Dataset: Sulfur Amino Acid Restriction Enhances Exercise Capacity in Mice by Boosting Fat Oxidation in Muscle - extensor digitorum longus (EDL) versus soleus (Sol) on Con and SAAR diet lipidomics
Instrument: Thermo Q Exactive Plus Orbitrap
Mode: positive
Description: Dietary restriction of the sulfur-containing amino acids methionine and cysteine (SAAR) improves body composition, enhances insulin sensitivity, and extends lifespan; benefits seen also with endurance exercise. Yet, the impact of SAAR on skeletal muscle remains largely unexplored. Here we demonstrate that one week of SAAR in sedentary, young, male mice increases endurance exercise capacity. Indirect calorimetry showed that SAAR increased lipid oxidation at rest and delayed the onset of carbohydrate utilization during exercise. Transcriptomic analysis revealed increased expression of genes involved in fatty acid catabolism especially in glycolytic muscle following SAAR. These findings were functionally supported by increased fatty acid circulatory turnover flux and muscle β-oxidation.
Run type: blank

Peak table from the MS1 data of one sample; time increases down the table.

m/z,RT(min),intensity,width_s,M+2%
734.507,7.35,1.6e5,16,-
374.326,7.35,9.3e4,9,-
712.996,7.35,9.2e4,15,-
383.221,7.35,7.7e4,10,-
474.321,7.35,7.2e4,10,-
350.305,7.35,6.2e4,34,-
587.455,7.35,5.6e4,7,-
406.243,7.35,5.0e4,9,-
293.247,7.35,4.3e4,9,-
748.541,7.37,1.2e5,13,-
454.235,7.37,1.1e5,12,-
387.271,7.37,1.0e5,18,-
680.423,7.37,1.0e5,16,-
665.308,7.37,9.6e4,9,-
600.468,7.37,9.4e4,7,-
500.394,7.37,8.3e4,76,-
401.232,7.37,7.3e4,7,-
540.389,7.37,7.2e4,103,-
398.326,7.37,5.4e4,19,-
369.227,7.37,5.4e4,7,-
512.416,7.40,1.9e5,13,-
464.373,7.40,8.8e4,110,-
367.284,7.40,7.4e4,22,-
628.441,7.40,6.8e4,51,-
440.373,7.40,5.7e4,7,-
346.222,7.40,5.4e4,72,-
600.447,7.40,5.1e4,25,-
704.515,7.42,2.0e5,13,-
476.300,7.42,1.7e5,12,-
690.480,7.42,1.2e5,18,-
372.310,7.42,1.2e5,15,-
712.495,7.42,1.1e5,15,-
426.357,7.42,7.6e4,16,-
530.347,7.42,7.1e4,6,-
462.353,7.42,6.6e4,6,-
474.379,7.42,6.3e4,40,-
392.264,7.42,5.5e4,23,-
381.299,7.42,5.1e4,9,-
735.510,7.42,5.0e4,6,-
568.421,7.42,4.7e4,19,-
400.342,7.44,2.0e5,10,-
355.284,7.44,1.9e5,10,-
424.362,7.44,1.7e5,12,-
452.321,7.44,1.2e5,15,-
454.389,7.44,1.2e5,12,-
428.373,7.44,1.2e5,12,-
319.284,7.44,1.1e5,12,-
380.336,7.44,1.1e5,12,-
436.342,7.44,9.8e4,199,-
335.165,7.44,9.1e4,13,-
668.468,7.44,8.4e4,15,-
412.342,7.44,6.3e4,35,-
678.442,7.44,5.7e4,23,-
273.167,7.44,5.1e4,161,-
460.363,7.44,4.7e4,10,-
432.331,7.44,4.5e4,16,-
468.368,7.44,4.4e4,15,-
357.147,7.47,1.1e5,16,-
467.205,7.47,8.6e4,13,-
646.454,7.47,8.5e4,32,-
752.515,7.47,8.3e4,7,-
363.310,7.47,7.5e4,12,-
336.310,7.47,6.7e4,9,-
309.278,7.47,5.9e4,6,-
341.108,7.47,5.8e4,6,-
716.379,7.47,5.5e4,6,-
624.443,7.47,5.4e4,12,-
291.268,7.47,4.9e4,9,-
293.211,7.49,1.6e5,13,-
281.051,7.49,8.5e4,6,-
329.316,7.49,8.1e4,7,-
725.365,7.52,1.8e5,10,-
708.489,7.52,1.4e5,10,-
438.342,7.52,1.4e5,13,-
318.300,7.52,1.3e5,13,-
515.551,7.52,1.2e5,7,-
410.326,7.52,4.9e4,9,-
591.394,7.52,4.5e4,6,-
558.436,7.52,4.4e4,10,-
491.374,7.54,1.2e5,10,-
377.195,7.54,9.5e4,26,-
280.261,7.54,9.2e4,10,-
344.315,7.54,9.1e4,15,-
376.232,7.54,9.1e4,29,-
307.263,7.54,8.6e4,29,-
484.399,7.54,8.5e4,40,-
430.352,7.54,7.9e4,41,-
602.427,7.54,7.8e4,51,-
309.242,7.54,4.6e4,20,-
556.405,7.54,4.4e4,6,-
664.463,7.57,1.9e5,10,-
519.343,7.57,1.3e5,10,-
534.379,7.57,1.3e5,10,-
498.414,7.57,8.7e4,19,-
366.299,7.57,7.6e4,41,-
642.457,7.57,4.0e4,10,-
321.263,7.59,1.2e5,13,-
470.383,7.59,8.2e4,73,-
454.337,7.59,6.3e4,16,-
776.436,7.59,5.9e4,6,-
544.421,7.59,5.7e4,64,-
942.634,7.59,5.7e4,9,-
364.232,7.59,5.3e4,80,-
614.462,7.59,3.7e4,23,-
331.187,7.62,1.4e5,13,-
898.609,7.62,1.2e5,9,-
314.341,7.62,9.5e4,9,-
263.200,7.62,8.7e4,32,-
487.188,7.62,6.9e4,10,-
512.430,7.62,6.2e4,73,-
407.276,7.62,4.2e4,6,-
422.224,7.64,1.9e5,13,-
424.211,7.64,1.5e5,13,-
520.394,7.64,1.2e5,12,-
310.234,7.64,1.0e5,12,-
762.556,7.64,9.1e4,10,-
502.235,7.64,8.9e4,12,-
507.285,7.64,7.7e4,9,-
656.494,7.64,6.5e4,9,-
522.320,7.64,5.8e4,6,-
506.289,7.64,5.7e4,7,-
478.399,7.64,5.3e4,7,-
429.167,7.64,5.1e4,10,-
584.452,7.64,3.8e4,46,-
452.242,7.66,1.7e5,12,-
436.240,7.66,1.5e5,13,-
330.336,7.66,8.5e4,7,-
348.238,7.66,4.8e4,7,-
806.447,7.66,4.2e4,6,-
402.227,7.69,1.3e5,12,-
718.530,7.69,1.3e5,10,-
349.180,7.69,1.0e5,18,-
300.289,7.69,7.8e4,12,-
490.279,7.69,5.8e4,9,-
393.308,7.69,5.0e4,9,-
540.426,7.69,4.5e4,15,-
566.317,7.69,4.3e4,15,-
482.404,7.69,4.3e4,9,-
554.440,7.69,3.9e4,10,-
337.273,7.71,1.8e5,15,-
343.153,7.71,1.8e5,9,-
268.263,7.71,1.5e5,13,-
371.162,7.71,1.2e5,16,-
768.409,7.71,8.3e4,7,-
624.236,7.71,5.4e4,212,-
520.333,7.71,4.2e4,15,-
571.235,7.71,3.7e4,9,-
549.416,7.74,1.5e5,12,-
707.282,7.74,6.7e4,6,-
381.109,7.74,6.5e4,6,-
614.447,7.74,6.0e4,10,-
836.494,7.74,5.9e4,9,-
286.310,7.76,1.7e5,12,-
519.328,7.76,4.6e4,6,-
714.535,7.76,4.5e4,7,-
311.258,7.76,3.8e4,49,-
531.408,7.76,3.7e4,20,-
286.274,7.79,1.6e5,46,-
390.227,7.79,8.2e4,18,-
322.271,7.79,6.7e4,7,-
864.624,7.79,4.6e4,9,-
365.304,7.79,4.1e4,33,-
332.315,7.81,1.8e5,15,-
379.305,7.81,1.2e5,12,-
493.313,7.81,7.3e4,9,-
296.258,7.81,7.1e4,39,-
395.182,7.81,6.1e4,15,-
256.299,7.81,5.5e4,7,-
401.286,7.81,5.0e4,9,-
476.307,7.81,4.1e4,16,-
628.362,7.83,1.8e5,13,-
578.436,7.83,1.4e5,9,-
567.341,7.83,6.3e4,10,-
330.300,7.83,5.9e4,22,-
384.347,7.83,5.3e4,6,-
486.415,7.83,4.3e4,75,-
353.268,7.83,4.2e4,15,-
315.195,7.86,1.6e5,10,-
372.347,7.86,1.3e5,21,-
321.278,7.86,1.2e5,13,-
820.598,7.86,8.3e4,12,-
426.393,7.86,7.2e4,9,-
412.378,7.86,7.1e4,10,-
587.311,7.86,6.4e4,9,-
628.463,7.86,5.6e4,36,-
572.452,7.86,5.5e4,43,-
341.304,7.86,4.2e4,6,-
570.421,7.88,2.0e5,25,-
468.353,7.88,1.1e5,12,-
540.447,7.88,7.5e4,12,-
462.284,7.88,5.2e4,9,-
577.370,7.88,4.9e4,6,-
664.429,7.88,4.8e4,7,-
395.315,7.88,4.7e4,21,-
349.273,7.88,4.6e4,20,-
432.259,7.88,3.8e4,132,-
411.093,7.91,1.6e5,9,-
516.366,7.91,1.6e5,7,-
352.305,7.91,1.4e5,12,-
421.232,7.91,1.4e5,9,-
360.362,7.91,1.4e5,12,-
776.572,7.91,1.4e5,13,-
539.415,7.91,1.2e5,12,-
281.051,7.91,1.0e5,9,-
298.081,7.91,9.2e4,9,-
389.111,7.91,7.8e4,9,-
498.355,7.91,7.7e4,7,-
514.410,7.91,7.6e4,71,-
488.216,7.91,7.5e4,7,-
357.260,7.91,7.2e4,9,-
341.108,7.91,6.5e4,9,-
584.472,7.91,5.8e4,9,-
340.284,7.91,5.6e4,18,-
263.164,7.91,3.5e4,13,-
496.421,7.93,9.0e4,12,-
385.177,7.93,8.9e4,13,-
408.368,7.93,7.7e4,10,-
449.286,7.93,7.7e4,10,-
452.394,7.93,7.3e4,12,-
582.378,7.93,6.0e4,16,-
374.289,7.93,5.1e4,13,-
594.398,7.93,5.0e4,7,-
427.305,7.93,4.6e4,10,-
309.242,7.93,4.6e4,13,-
524.395,7.93,3.8e4,98,-
255.964,7.93,3.6e4,62,-
818.733,7.93,3.4e4,7,-
553.327,7.96,1.4e5,12,-
495.274,7.96,1.2e5,12,-
607.457,7.96,1.2e5,10,-
394.328,7.96,8.3e4,15,-
273.184,7.96,7.6e4,12,-
568.362,7.96,6.4e4,7,-
354.336,7.96,6.2e4,16,-
553.495,7.96,5.8e4,9,-
533.230,7.96,5.3e4,9,-
448.326,7.96,5.2e4,12,-
348.237,7.96,5.2e4,10,-
351.250,7.96,3.8e4,10,-
402.248,7.96,3.4e4,12,-
555.452,7.98,1.6e5,13,-
573.463,7.98,1.5e5,12,-
338.266,7.98,1.2e5,10,-
361.221,7.98,1.0e5,9,-
383.203,7.98,1.0e5,13,-
631.515,7.98,8.5e4,10,-
298.274,7.98,8.1e4,16,-
468.404,7.98,5.6e4,15,-
456.404,7.98,4.9e4,28,-
358.240,7.98,4.9e4,10,-
364.342,7.98,4.8e4,7,-
672.566,7.98,4.7e4,7,-
922.666,7.98,4.4e4,15,-
440.373,7.98,4.4e4,34,-
526.446,7.98,4.3e4,49,-
351.289,7.98,3.8e4,25,-
678.254,8.01,1.7e5,12,-
612.468,8.01,1.6e5,10,-
291.252,8.01,1.4e5,12,-
647.297,8.01,1.3e5,12,-
313.234,8.01,1.1e5,9,-
660.567,8.01,1.0e5,13,-
646.551,8.01,8.6e4,12,-
618.520,8.01,8.5e4,10,-
414.357,8.01,8.4e4,19,-
335.125,8.01,8.2e4,7,-
670.373,8.01,7.4e4,9,-
405.260,8.01,7.3e4,9,-
383.279,8.01,7.1e4,12,-
363.196,8.01,6.9e4,16,-
724.420,8.01,6.5e4,9,-
496.436,8.01,5.9e4,13,-
482.384,8.01,5.4e4,7,-
409.331,8.01,5.1e4,18,-
619.439,8.03,8.6e4,10,-
463.389,8.03,7.0e4,10,-
878.640,8.03,5.9e4,28,-
336.310,8.03,5.5e4,9,-
505.436,8.03,5.3e4,7,-
368.315,8.03,4.4e4,48,-
279.192,8.03,4.0e4,10,-
476.385,8.03,3.8e4,7,-
526.395,8.06,1.8e5,12,-
636.478,8.06,1.0e5,9,-
442.389,8.06,9.7e4,19,-
418.331,8.06,8.8e4,10,-
297.203,8.06,7.5e4,7,-
482.369,8.06,6.9e4,18,-
517.437,8.06,6.3e4,7,-
440.313,8.06,5.5e4,7,-
736.520,8.06,4.6e4,6,-
438.342,8.06,4.4e4,18,-
257.211,8.06,4.1e4,7,-
285.206,8.06,4.1e4,12,-
397.331,8.08,1.5e5,12,-
602.347,8.08,1.0e5,10,-
834.614,8.08,8.8e4,27,-
321.166,8.08,8.5e4,9,-
656.394,8.08,8.1e4,11,-
345.184,8.08,6.8e4,9,-
470.420,8.08,6.0e4,28,-
419.313,8.08,5.9e4,15,-
692.494,8.08,4.7e4,11,-
480.323,8.08,3.9e4,12,-
544.138,8.08,3.8e4,6,-
314.269,8.11,8.9e4,33,-
484.275,8.11,8.4e4,11,-
351.325,8.11,4.9e4,6,-
551.355,8.11,4.7e4,11,-
519.343,8.11,4.5e4,9,-
280.224,8.11,3.8e4,8,-
572.416,8.11,3.3e4,17,-
520.305,8.13,1.3e5,11,-
421.201,8.13,1.2e5,12,-
507.351,8.13,6.1e4,17,-
356.279,8.13,5.0e4,9,-
462.293,8.13,4.6e4,21,-
295.190,8.13,3.8e4,14,-
268.263,8.13,3.0e4,9,-
618.421,8.13,3.0e4,9,-
790.588,8.16,1.7e5,27,-
346.331,8.16,8.1e4,11,-
665.499,8.16,7.8e4,12,-
463.356,8.16,7.3e4,8,-
670.510,8.16,6.0e4,9,-
449.323,8.16,4.4e4,8,-
415.303,8.16,3.7e4,8,-
628.478,8.16,3.1e4,15,-
393.321,8.18,8.5e4,9,-
507.329,8.18,8.1e4,12,-
496.384,8.18,6.7e4,14,-
648.468,8.18,6.5e4,14,-
297.278,8.18,6.0e4,11,-
954.150,8.18,4.7e4,8,-
349.310,8.18,4.0e4,15,-
540.411,8.18,3.9e4,26,-
730.431,8.18,3.8e4,9,-
341.174,8.18,3.6e4,121,-
370.331,8.18,3.6e4,11,-
558.436,8.18,3.5e4,29,-
590.317,8.18,3.1e4,12,-
554.478,8.21,4.3e4,15,-
540.462,8.21,4.2e4,61,-
467.373,8.21,3.5e4,9,-
435.214,8.23,2.0e5,12,-
458.290,8.23,1.7e5,11,-
512.337,8.23,7.4e4,11,-
931.636,8.23,5.9e4,8,-
317.208,8.23,5.7e4,20,-
584.437,8.23,4.9e4,27,-
627.102,8.23,4.7e4,6,-
612.426,8.23,4.2e4,8,-
421.329,8.23,4.1e4,9,-
280.263,8.23,4.0e4,15,-
358.368,8.26,1.6e5,11,-
366.321,8.26,1.2e5,11,-
277.216,8.26,9.0e4,113,-
909.623,8.26,8.5e4,11,-
604.442,8.26,7.7e4,17,-
269.211,8.26,5.3e4,43,-
694.520,8.26,5.3e4,11,-
498.414,8.26,4.8e4,62,-
263.164,8.26,4.3e4,76,-
732.410,8.26,4.0e4,9,-
323.257,8.26,2.6e4,8,-
528.425,8.28,6.3e4,91,-
597.752,8.28,5.5e4,11,-
441.321,8.28,5.4e4,11,-
371.276,8.28,4.6e4,8,-
388.342,8.28,4.5e4,6,-
728.552,8.28,3.2e4,6,-
324.289,8.31,1.3e5,18,-
463.303,8.31,1.1e5,12,-
887.610,8.31,1.1e5,12,-
540.426,8.31,4.9e4,18,-
311.219,8.31,4.1e4,11,-
400.269,8.31,3.2e4,55,-
762.458,8.33,2.0e5,9,-
767.413,8.33,1.8e5,11,-
865.596,8.33,1.4e5,12,-
560.416,8.33,7.7e4,17,-
583.076,8.33,6.6e4,9,-
293.247,8.33,3.1e4,15,-
843.583,8.36,1.9e5,9,-
387.216,8.36,1.7e5,12,-
329.159,8.36,1.7e5,11,-
448.290,8.36,1.4e5,12,-
490.337,8.36,1.3e5,12,-
476.322,8.36,1.2e5,14,-
502.338,8.36,1.2e5,12,-
404.243,8.36,1.0e5,15,-
361.222,8.36,9.6e4,11,-
432.274,8.36,6.6e4,9,-
323.219,8.36,6.2e4,17,-
486.321,8.36,5.8e4,11,-
309.279,8.36,5.8e4,15,-
568.400,8.36,5.6e4,9,-
329.211,8.36,5.4e4,8,-
723.541,8.36,5.2e4,9,-
554.426,8.36,4.6e4,26,-
